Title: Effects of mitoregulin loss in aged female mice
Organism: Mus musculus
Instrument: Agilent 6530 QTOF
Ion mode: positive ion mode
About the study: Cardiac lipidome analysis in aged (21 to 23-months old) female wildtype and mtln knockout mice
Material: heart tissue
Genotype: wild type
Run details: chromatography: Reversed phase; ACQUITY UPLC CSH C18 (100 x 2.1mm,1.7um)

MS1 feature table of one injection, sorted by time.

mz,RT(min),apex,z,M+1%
962.911,15.05,2.0e3,-,-
1069.015,15.05,1.8e3,-,-
890.871,15.05,1.8e3,-,-
1261.185,15.07,6.4e3,1,104
750.571,15.07,5.1e3,-,-
902.822,15.07,5.0e3,-,-
289.115,15.07,2.8e3,-,-
356.352,15.07,2.5e3,-,-
680.487,15.07,2.1e3,-,-
1281.186,15.07,2.1e3,-,-
942.872,15.07,2.0e3,-,-
1095.028,15.07,2.0e3,1,85
920.879,15.07,1.9e3,-,-
1282.147,15.07,1.7e3,1,114
301.205,15.07,1.7e3,-,-
930.879,15.07,1.6e3,-,-
121.122,15.08,4.8e3,-,-
967.881,15.08,2.8e3,-,-
969.887,15.08,2.8e3,-,-
979.896,15.08,2.4e3,-,-
977.875,15.08,2.3e3,-,-
905.863,15.08,2.2e3,1,67
1109.035,15.08,2.0e3,1,81
1246.164,15.09,5.4e3,1,89
948.916,15.09,2.9e3,-,-
1284.131,15.09,2.8e3,-,-
944.873,15.09,2.5e3,-,-
993.905,15.09,2.4e3,1,70
981.899,15.09,2.4e3,-,-
284.178,15.09,2.0e3,-,-
917.870,15.09,1.7e3,1,89
930.865,15.09,1.7e3,-,-
256.178,15.10,4.9e3,-,-
1233.144,15.10,2.4e3,-,-
1008.916,15.10,1.8e3,-,-
1418.044,15.10,1.7e3,1,93
943.876,15.10,1.6e3,-,-
876.803,15.11,3.6e3,-,-
1071.013,15.11,2.3e3,1,79
1044.998,15.11,1.8e3,-,-
931.876,15.11,1.7e3,-,-
647.460,15.13,7.3e3,-,-
1123.042,15.13,6.6e3,1,88
1097.033,15.13,3.0e3,1,85
1193.118,15.13,2.6e3,1,82
982.889,15.13,2.5e3,-,-
1207.130,15.13,2.2e3,1,92
1019.940,15.13,1.8e3,-,-
1007.915,15.14,2.3e3,-,-
985.909,15.14,2.0e3,-,-
1005.904,15.14,2.0e3,-,-
1149.060,15.14,1.8e3,1,82
1181.118,15.14,1.7e3,-,-
850.789,15.14,1.6e3,-,-
1223.132,15.15,2.8e3,1,81
1111.043,15.15,2.5e3,1,76
945.882,15.15,2.3e3,-,-
932.887,15.15,1.9e3,-,-
1345.234,15.16,1.4e4,1,117
304.132,15.16,3.5e3,-,-
1137.052,15.16,3.1e3,1,72
1138.050,15.16,2.8e3,-,-
983.902,15.16,2.5e3,-,-
1329.238,15.16,2.4e3,1,114
1009.925,15.17,2.2e3,1,68
1021.933,15.17,2.1e3,1,67
997.922,15.17,2.1e3,1,57
1125.054,15.18,8.6e3,1,82
764.575,15.18,8.4e3,-,-
971.895,15.18,2.1e3,-,-
959.900,15.18,2.0e3,-,-
1221.146,15.18,1.9e3,1,91
1151.067,15.20,6.7e3,1,78
1099.041,15.20,3.2e3,1,82
1209.145,15.20,3.0e3,1,80
1235.160,15.20,2.0e3,1,84
957.885,15.20,1.8e3,-,-
1019.922,15.20,1.6e3,-,-
1035.945,15.21,1.7e3,1,76
1139.067,15.22,2.9e3,1,83
1113.051,15.22,1.8e3,1,97
1177.085,15.22,1.7e3,1,69
1033.933,15.22,1.7e3,-,-
1291.181,15.23,7.7e3,1,99
806.571,15.24,2.4e3,1,50
1223.159,15.26,2.5e3,1,82
1101.050,15.26,2.1e3,-,-
1049.964,15.26,1.8e3,1,64
1399.311,15.27,1.1e4,1,115
1153.085,15.27,6.7e3,1,77
1127.066,15.27,5.0e3,1,85
1237.174,15.27,2.4e3,1,80
1211.157,15.27,1.9e3,1,88
946.878,15.27,1.8e3,-,-
1179.101,15.28,2.8e3,1,85
172.883,15.28,2.6e3,-,-
1141.079,15.30,1.9e3,1,83
1129.077,15.33,2.0e3,1,68
1155.097,15.34,3.4e3,1,75
1181.115,15.34,3.0e3,1,86
